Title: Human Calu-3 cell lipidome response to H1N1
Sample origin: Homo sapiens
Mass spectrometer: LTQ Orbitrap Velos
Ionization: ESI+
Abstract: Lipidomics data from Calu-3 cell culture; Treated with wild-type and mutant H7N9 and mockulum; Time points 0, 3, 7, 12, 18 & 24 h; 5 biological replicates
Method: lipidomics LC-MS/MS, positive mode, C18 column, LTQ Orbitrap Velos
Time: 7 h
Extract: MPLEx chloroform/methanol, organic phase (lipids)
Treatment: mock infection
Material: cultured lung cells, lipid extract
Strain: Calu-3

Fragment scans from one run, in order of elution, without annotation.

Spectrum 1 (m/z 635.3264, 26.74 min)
215.1135 4
219.1602 18
241.2662 12
271.2263 12
434.4183 2
467.3855 4
481.4135 2
505.4562 5
523.3074 32
550.1704 2
575.3031 2
577.3421 3
578.5905 5
579.2716 100
616.9519 6
619.1714 2

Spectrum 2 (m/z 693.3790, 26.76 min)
184.0729 100
185.0766 12
315.2261 4
395.2425 3
505.3475 4
633.3092 7

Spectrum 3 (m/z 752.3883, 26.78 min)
102.1273 3
135.0803 4
184.0730 20
185.0766 4
191.1423 11
213.1246 27
219.1727 2
327.1754 6
506.1892 10
532.2037 35
562.2510 55
563.2548 19
653.5005 2
654.4958 8
664.3394 3
720.3979 4
722.3404 100
752.3856 22

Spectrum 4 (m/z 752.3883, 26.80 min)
392.2679 11
562.3533 100
651.7025 12
653.5897 49
654.5138 18
667.3127 12
691.5291 11
692.3962 17
693.5923 20
696.3925 30
708.4802 17
709.3584 12
719.6370 16
720.3473 16
722.3270 59
734.2684 36
735.4067 38
737.4390 52

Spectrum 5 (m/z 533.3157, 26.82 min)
216.9549 42
339.2844 42
413.2972 8
421.2823 9
448.0909 9
451.0013 20
461.4119 7
473.3033 24
474.3407 68
475.2336 17
476.1271 8
497.3513 20
498.5113 14
506.0602 8
510.5201 8
515.3182 100
516.3812 63
524.9591 55

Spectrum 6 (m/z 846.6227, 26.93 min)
184.1141 16
564.4050 9
660.6053 8
661.6448 97
663.1618 10
705.6315 6
748.8231 9
757.4595 6
759.5686 11
761.3228 11
783.5686 7
786.7057 9
787.5714 12
800.8743 7
802.5354 8
811.6987 8
828.6193 100
829.6929 14

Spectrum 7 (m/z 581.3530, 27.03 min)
90.9691 2
138.1649 2
147.1170 10
156.1412 2
184.0730 32
185.0766 6
227.0449 2
239.0464 6
283.7758 2
315.2248 6
324.3597 3
337.0233 46
367.3340 3
370.9633 2
393.0856 57
447.6744 2
469.1169 25
525.1791 100

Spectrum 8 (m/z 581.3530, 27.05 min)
184.0875 7
313.3665 3
326.1598 3
464.1732 3
493.2847 5
497.2334 3
505.5406 3
521.4377 7
523.2673 4
525.1949 100
526.1655 9
537.0970 5
538.2830 4
546.4235 4
562.6705 5
563.4535 18
564.5637 6
572.4918 4

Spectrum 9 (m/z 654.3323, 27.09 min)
236.2577 3
297.3534 5
311.3208 23
381.8985 4
449.7237 4
549.9995 5
569.2925 20
572.4087 8
580.2142 4
594.3713 8
596.2211 3
598.2620 12
608.1069 3
610.3093 7
623.2686 5
635.9942 6
636.7704 28
637.6526 100

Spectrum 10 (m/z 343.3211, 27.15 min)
93.0724 39
97.1342 54
111.1362 60
119.0974 18
125.1462 49
139.1194 62
153.1611 38
167.1945 37
169.2036 22
181.0990 26
183.0437 13
231.2130 30
240.2952 15
243.0769 23
251.2336 100
269.2584 27
283.2682 19
325.3123 81

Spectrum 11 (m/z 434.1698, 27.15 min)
98.9842 39
139.1056 2
163.0606 10
181.0704 4
184.0721 2
237.0790 100
261.8412 2
361.9416 2

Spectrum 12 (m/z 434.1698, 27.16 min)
184.0532 4
208.9855 4
211.0031 6
212.9655 4
237.0823 21
320.0902 3
320.9958 25
321.8848 25
322.8742 46
323.9900 16
324.9532 7
349.1635 3
374.2315 6
377.8492 3
385.1337 100
399.3100 3
416.4998 23
417.2283 35

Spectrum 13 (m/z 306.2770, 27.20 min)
164.9210 2
201.0897 1
220.0985 2
222.9771 6
227.9252 2
239.1820 1
250.0633 3
264.9872 13
306.2766 100

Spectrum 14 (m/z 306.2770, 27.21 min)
124.1186 14
194.0484 68
197.0914 15
203.0137 10
218.2022 12
230.2082 26
235.1749 28
243.2374 17
247.1707 18
260.1279 20
265.0866 100
265.9616 10
278.1270 27
283.3197 11
288.2542 72
289.2073 41
290.1827 20
291.1559 15

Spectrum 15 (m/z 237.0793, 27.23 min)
116.9680 46
134.9785 6
152.9890 1
195.0357 59
223.0631 3
237.0792 100

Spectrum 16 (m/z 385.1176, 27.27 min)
149.0447 13
163.0604 100
167.0551 3
181.0709 29
237.0790 6
281.0507 16
297.0459 4
299.0612 22
324.3257 37
385.1175 3

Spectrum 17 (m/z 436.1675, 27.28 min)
98.9840 100
124.9995 46
163.0575 11
184.0727 41
190.8425 6
210.9493 12
212.9458 11
237.0791 53
238.0807 17
239.0751 66
350.0763 7
353.8333 7

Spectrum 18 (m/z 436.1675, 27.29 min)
125.0793 3
184.1585 6
210.9524 5
237.1160 6
238.0744 3
239.1053 7
321.9066 6
323.0007 12
323.9875 9
324.9375 13
326.1668 3
378.0696 4
385.9251 3
387.1054 100
391.3385 3
417.6737 4
418.3519 19
419.1073 38

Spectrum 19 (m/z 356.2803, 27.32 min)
95.0860 4
97.8740 3
111.1501 3
128.9535 4
227.9257 15
254.9877 3
267.9673 29
268.7346 3
285.0100 11
286.0095 19
287.0044 10
298.8488 7
316.8577 100
322.9397 3
326.8517 15
332.9166 5
341.2155 4
343.6579 4

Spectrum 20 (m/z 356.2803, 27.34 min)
87.9456 13
228.1903 17
229.2218 33
240.1955 22
242.1226 18
246.8643 23
248.2200 16
265.2185 24
267.0155 29
268.3236 42
287.0596 19
296.1094 100
297.0007 19
311.1104 17
312.0480 36
314.3589 32
339.3300 86
340.0788 19

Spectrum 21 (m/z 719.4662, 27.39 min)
135.0807 4
149.0958 2
184.0730 100
185.0767 9
191.1427 34
192.1461 23
193.1494 5
530.2607 3
664.3340 4

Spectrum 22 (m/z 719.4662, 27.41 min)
184.0080 18
191.0537 3
192.1260 2
411.1936 3
530.4641 2
533.2834 3
645.4052 4
646.3994 21
663.4283 11
664.3286 11
676.5051 3
677.4596 4
701.5195 12
702.4138 100
703.0898 3
704.5675 4

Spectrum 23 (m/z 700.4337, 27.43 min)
184.0758 4
191.1206 38
335.3848 3
410.1381 15
416.2569 4
454.2278 4
508.2836 4
532.3011 14
552.7944 4
588.2615 31
642.8998 5
643.5121 6
644.3649 100
656.6641 6
679.2098 4
682.4033 15
683.2647 5
692.7128 5

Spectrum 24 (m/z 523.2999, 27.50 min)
117.0070 9
193.0267 9
221.0444 12
297.0649 2
309.1056 7
325.1326 49
401.1823 100
445.2548 3
505.2460 3

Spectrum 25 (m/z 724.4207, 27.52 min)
213.0520 3
532.2946 42
533.3022 100
534.2960 31
535.3521 4

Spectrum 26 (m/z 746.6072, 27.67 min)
184.0094 100
482.5722 4
547.4214 4
605.6152 5
686.4595 5
687.4385 2
728.5125 18
729.6138 10

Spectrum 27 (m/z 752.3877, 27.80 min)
184.0730 7
191.1430 1
213.1246 4
245.1146 3
340.1271 1
530.2620 10
546.2573 3
548.2713 1
562.2512 43
563.2558 3
652.2974 1
653.4939 1
654.4969 2
694.3461 2
695.3170 4
708.3611 4
709.3661 10
752.3867 100

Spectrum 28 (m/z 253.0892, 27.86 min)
123.1071 3
137.0806 5
141.1167 4
151.0090 9
165.1551 3
169.0613 10
174.9749 7
176.9505 16
179.1461 4
192.9646 40
194.9609 58
197.1761 7
209.0955 3
210.9562 89
217.1622 23
225.1652 6
235.1988 100
236.1434 6

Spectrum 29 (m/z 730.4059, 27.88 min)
184.0990 26
207.2265 10
266.2477 19
411.4832 10
496.3132 59
511.2286 11
524.3643 40
540.4535 12
593.8789 9
646.2273 11
670.3320 18
671.4080 25
674.3845 100
675.1752 10
701.5280 11
702.5155 71
712.4946 22
713.4987 11

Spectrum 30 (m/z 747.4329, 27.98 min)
183.9902 100
185.0130 15
186.0789 3
563.6031 4
640.7369 4
649.6418 2
650.6035 3
663.4055 5
684.9565 3
687.5905 2
688.5887 3
689.4777 3
692.4388 5
704.6428 4
712.4343 3
729.6365 6
730.7151 15
731.6069 5

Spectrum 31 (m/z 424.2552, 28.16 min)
230.2543 8
327.2864 4
362.3409 5
364.0963 7
365.0872 6
366.0832 15
367.0493 5
368.2879 10
378.3025 6
379.9110 9
382.1729 8
383.2275 5
392.4089 12
405.1677 6
406.4157 31
407.2986 100
408.0532 6
415.3129 10

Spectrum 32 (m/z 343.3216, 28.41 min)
111.1241 16
119.0244 10
139.1292 11
153.1330 13
181.1841 21
199.0880 11
211.1923 19
231.1406 18
243.0597 35
269.2620 45
283.0201 26
287.2947 39
299.0288 22
300.2495 11
307.3702 14
311.3118 41
325.2673 100
326.2672 21

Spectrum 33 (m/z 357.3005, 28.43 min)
113.1451 14
115.0603 28
133.0556 16
227.1914 11
245.1792 83
255.2276 7
267.0370 8
268.8858 11
273.2838 11
283.2571 11
297.2669 8
308.3741 9
311.3426 12
313.2035 19
315.2349 8
339.3239 100
340.2737 14
341.0266 8

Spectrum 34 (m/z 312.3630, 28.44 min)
253.8894 1
256.2630 1
312.3620 100

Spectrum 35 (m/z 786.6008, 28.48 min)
183.9619 100
184.8810 5
503.3004 4
516.7708 3
522.4547 4
538.4296 4
566.6377 3
576.0299 3
601.4680 7
647.2852 3
699.5808 3
701.4199 5
712.9010 3
726.3859 4
727.5184 11
729.2714 4
758.4213 5
768.6033 20

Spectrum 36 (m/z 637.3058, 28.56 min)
184.0730 4
337.0233 9
393.0858 19
469.1176 6
525.1793 45
581.2418 100
637.3044 17

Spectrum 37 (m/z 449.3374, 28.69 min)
109.0994 12
150.9715 9
184.1988 12
195.0241 9
251.1893 10
305.7601 12
337.2853 39
346.8952 12
361.2256 25
364.8076 19
391.3307 32
393.0071 97
405.1928 16
406.3835 12
413.4489 11
431.3433 100
432.1451 22
433.0069 10

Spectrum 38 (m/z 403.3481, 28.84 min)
175.1424 3
231.1956 3
247.2639 3
254.2263 3
255.2467 3
258.2297 3
259.2913 4
273.2315 3
283.2570 3
329.3875 2
357.4399 2
365.2865 5
366.3176 17
367.3412 48
383.4046 6
384.3238 31
385.3526 100
403.3507 59

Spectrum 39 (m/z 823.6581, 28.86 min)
184.1806 7
309.2853 2
347.3073 3
423.3752 100
438.0925 3
465.4125 3
511.4590 3
555.6616 3
640.4938 3
651.3409 3
700.5214 3
725.6093 8
738.7395 3
763.9813 6
764.7961 8
780.5461 4
805.5609 8
806.4868 16

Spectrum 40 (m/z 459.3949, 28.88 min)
195.1085 6
327.2836 16
333.3097 7
371.2026 13
373.9747 6
382.3771 7
383.3428 6
385.2957 6
397.1786 7
399.3219 29
401.1831 8
403.2511 100
413.4044 8
414.4103 6
417.0556 13
441.2724 61
442.2574 48
450.4469 21

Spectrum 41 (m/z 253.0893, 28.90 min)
59.0634 23
109.1237 6
122.9319 6
137.1473 5
151.0675 7
154.9910 7
175.0376 14
177.0403 18
179.1448 10
192.9446 58
194.9397 71
197.0686 15
207.2061 18
209.0446 7
211.0554 98
217.1541 24
235.1640 100
236.1914 14

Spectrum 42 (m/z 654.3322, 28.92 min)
297.2180 100
512.1027 21
517.4850 21
550.4953 35
568.1462 43
569.1360 26
572.0892 26
580.4182 30
590.7043 18
591.6387 30
596.3747 19
598.3496 30
599.1929 32
618.0674 24
636.0225 24
636.9833 95
640.0411 36
652.0682 21

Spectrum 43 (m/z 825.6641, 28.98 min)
423.2695 54
424.2756 100
425.2798 53
727.5575 3
740.4954 3
765.4663 4
766.6119 14
767.3805 2
807.6448 11
808.6619 3

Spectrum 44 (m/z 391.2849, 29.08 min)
85.0939 10
113.0757 44
141.1302 13
148.9009 90
166.9428 14
233.0543 36
247.1870 2
251.1107 8
261.0315 66
275.2517 5
279.0713 100
288.2162 2
289.2001 20
307.1810 5
373.2787 7
374.2774 2

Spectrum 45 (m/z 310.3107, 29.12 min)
97.1159 3
135.1170 3
137.1622 4
149.1457 6
156.0875 2
222.2029 3
226.2671 4
240.2503 5
250.0573 4
266.1336 4
268.1548 6
275.2764 61
292.2576 17
293.2476 100

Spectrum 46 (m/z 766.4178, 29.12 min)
115.1396 3
133.0856 7
146.8801 2
146.9815 11
184.0730 100
247.2057 3
291.2333 5
327.1736 9
328.1776 8
345.1918 3
375.1896 2
422.5160 3
583.4341 3
583.4950 2
668.4730 66
699.7678 3
707.4987 7
766.4186 60

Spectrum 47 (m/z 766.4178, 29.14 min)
184.1479 13
482.4863 32
548.3383 5
625.6401 12
661.8411 3
667.5991 5
668.6198 100
681.4633 4
705.5692 3
706.6034 8
707.5334 36
708.4792 5
722.0907 4
723.0369 5
730.4888 3
734.7472 3
748.6996 21
749.5546 36

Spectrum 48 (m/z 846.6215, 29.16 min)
184.0317 4
525.2556 5
559.3314 5
628.4750 5
639.5555 5
661.7686 69
663.5505 5
759.4894 18
767.7006 4
771.9238 4
787.5945 27
792.7275 5
796.7739 4
803.7465 4
810.7894 15
814.6685 10
828.6309 100
829.6707 17

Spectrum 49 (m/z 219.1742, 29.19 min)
130.0172 12
133.1690 6
135.0910 8
145.0873 100
149.1490 4
158.9580 19
160.0181 3
163.1462 82
173.1467 7
177.1423 14
177.9475 5
182.9549 4
201.1512 57
203.1497 10

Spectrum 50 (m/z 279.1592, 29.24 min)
136.0904 7
148.9962 26
159.1086 6
165.1313 18
166.9739 21
177.1608 10
181.1418 11
205.0764 99
218.9122 13
219.9135 6
221.0658 15
233.1326 10
235.2843 10
236.0193 8
237.1757 10
241.0364 13
243.0284 8
261.1797 100

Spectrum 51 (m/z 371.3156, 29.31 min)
111.1035 3
129.0188 23
147.0064 24
194.9919 9
241.1707 30
259.1712 100
295.0017 5
311.0829 3
329.0191 35
353.2442 22
354.3418 5
355.0992 51

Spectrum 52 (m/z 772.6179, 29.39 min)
184.0622 33
221.0802 3
503.1311 3
713.7321 3
754.5892 16
755.6191 100

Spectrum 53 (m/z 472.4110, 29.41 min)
310.2657 14
312.2908 12
329.3521 10
336.6671 10
360.3430 10
369.7560 10
387.0460 14
412.0609 71
414.3567 24
416.2177 20
426.4845 46
428.3969 14
429.1159 10
431.1365 14
435.9279 14
437.2859 25
454.3442 100
455.3268 40

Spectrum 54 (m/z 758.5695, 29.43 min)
183.9852 100
280.9797 33
281.9745 5
340.9102 5
355.0944 4
414.9809 5
429.0961 19
430.1938 4
503.1559 35
504.1788 9
617.6578 3
673.2667 8
699.5067 8
700.4003 5
722.5532 5
726.5364 4
740.5575 38
741.5461 8

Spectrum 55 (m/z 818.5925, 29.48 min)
184.0560 26
386.2995 4
482.4550 7
497.4193 3
620.5439 4
633.6702 17
678.5438 8
700.4572 4
720.6711 5
731.6427 4
742.7700 3
758.4987 8
759.5327 24
773.6537 4
774.6650 3
782.5270 15
800.6471 100
801.7970 11

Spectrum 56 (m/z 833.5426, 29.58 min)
95.0851 3
116.9684 2
184.0727 100
185.0764 11
215.9402 3
219.1730 11
231.9934 3
271.7926 2
293.0562 3
330.1248 3
408.8760 3
463.2314 3
538.4464 2
552.3476 4
558.7296 3
565.5242 2
574.2629 2
746.4846 6

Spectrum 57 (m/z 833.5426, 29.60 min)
184.0781 54
355.0973 38
542.0956 16
552.4753 33
615.3035 16
703.4037 15
704.4308 64
731.7035 13
735.4761 22
745.4983 15
746.5984 90
747.6196 21
760.4047 48
770.6443 35
777.3890 15
801.7091 12
815.6210 100
816.4253 29

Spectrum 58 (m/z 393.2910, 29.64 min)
95.0855 5
149.0231 100
150.0265 93
151.0282 40
167.0354 5
168.0379 5
169.0375 4
217.0179 8
236.1469 3
261.9784 2
263.0891 3
288.0969 3
337.0237 20
351.1993 3
393.2954 21

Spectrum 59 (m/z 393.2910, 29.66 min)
71.0877 12
113.1280 31
114.1161 16
149.0600 69
149.9944 58
151.0135 33
166.9927 11
168.0707 12
169.1045 11
261.1005 15
262.1281 15
263.1827 18
279.1536 18
280.1725 62
281.1333 100
291.1987 5
337.1202 4
375.2411 31

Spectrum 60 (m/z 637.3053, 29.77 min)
329.2425 5
330.2348 4
525.3100 4
581.2762 100

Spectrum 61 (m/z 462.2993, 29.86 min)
120.9821 9
121.9776 3
137.0011 39
138.9929 13
148.9884 2
162.0088 91
163.0041 25
178.0275 100
179.0352 53
179.9955 2

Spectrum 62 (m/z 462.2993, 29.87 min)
120.9378 2
122.0122 2
136.9280 18
161.9398 37
162.9429 3
177.9413 100
178.9227 11

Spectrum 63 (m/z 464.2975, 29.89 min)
122.9802 9
123.9755 3
137.0010 3
138.9990 40
140.9909 13
150.9868 2
162.0086 5
164.0068 97
165.0020 25
178.0274 6
179.0362 2
180.0255 100
181.0333 57
181.9934 2

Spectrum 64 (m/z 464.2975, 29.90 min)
122.9603 3
138.9054 17
162.9527 3
163.9522 37
164.9112 2
177.9665 4
179.0064 7
179.9399 100
180.9715 12
406.2239 3
446.3619 4

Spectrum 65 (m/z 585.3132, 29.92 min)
194.9793 100
300.9148 17
371.3679 17
411.9982 5
413.3830 29
414.3491 5
509.2976 7
523.3835 6
525.4001 17
526.1204 6
527.4575 10
540.1271 10
541.3370 8
549.4709 10
566.5381 14
567.3640 46
568.4471 38
576.4106 27

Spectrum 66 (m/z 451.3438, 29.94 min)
245.0455 6
325.2159 6
340.2603 5
348.9674 7
377.3313 6
391.3055 13
395.3636 9
405.4429 6
406.3423 7
408.2162 7
410.1365 12
416.3303 7
423.4172 8
428.7531 6
433.2835 100
434.3419 16
435.1575 9
443.4086 9

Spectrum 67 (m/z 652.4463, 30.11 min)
184.8951 7
212.9655 8
227.1068 17
269.0456 21
285.2518 11
291.1908 8
297.0641 15
297.9658 8
369.2165 100
386.2423 12
518.2881 11
543.9476 8
580.1240 22
591.5639 9
634.4485 34
635.2023 14
640.9592 18
643.0428 8

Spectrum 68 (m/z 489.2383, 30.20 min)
205.0147 2
263.2316 3
369.1948 7
401.0568 3
429.3313 5
430.1631 4
431.2969 6
441.3004 4
445.2803 3
458.2910 10
469.4329 3
470.4501 6
471.3254 19
472.3586 5
480.9673 5
485.2843 4
486.2108 12
487.2206 100

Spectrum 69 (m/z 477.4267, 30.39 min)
184.1679 6
209.7710 5
215.1685 6
323.1911 18
357.2036 7
411.2360 5
417.4595 9
419.2462 5
433.2289 14
434.7344 25
436.1699 17
441.2482 7
445.0570 8
446.3236 5
459.3206 100
460.3376 48
461.3694 12
469.0278 18

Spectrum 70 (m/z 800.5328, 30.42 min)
184.0808 79
207.9595 7
392.0732 8
593.5817 18
595.5587 8
617.6192 9
652.9724 8
659.5522 15
684.5635 9
713.8173 10
728.5638 10
740.4895 9
741.5510 48
742.5940 20
770.3494 12
782.5847 100
783.4702 8
786.8655 7

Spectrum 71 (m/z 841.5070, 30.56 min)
184.0679 9
508.1941 10
538.2175 6
581.5614 42
634.7930 11
641.2987 6
656.5338 12
743.8197 6
754.6765 15
756.7557 31
769.6335 6
781.6677 13
782.5385 31
783.7423 13
797.5632 9
802.3519 6
805.7666 14
823.7203 100

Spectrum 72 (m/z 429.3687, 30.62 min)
208.8587 12
297.2466 5
318.9034 100
319.9218 3
341.0388 12
371.0367 8
401.9774 6
411.2735 2

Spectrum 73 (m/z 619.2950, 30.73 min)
361.1595 7
417.2444 6
473.3256 4
507.2382 10
533.2180 3
563.2484 70
589.2737 100
590.1669 2
601.5576 2

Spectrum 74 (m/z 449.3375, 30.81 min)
140.1151 7
243.0640 7
245.2019 10
267.2727 6
290.2505 7
346.9370 9
363.2172 7
389.2714 28
391.3059 10
392.2960 13
393.1487 46
403.2003 7
405.2902 13
413.4782 9
414.0853 6
417.4554 12
431.3729 100
432.3415 28
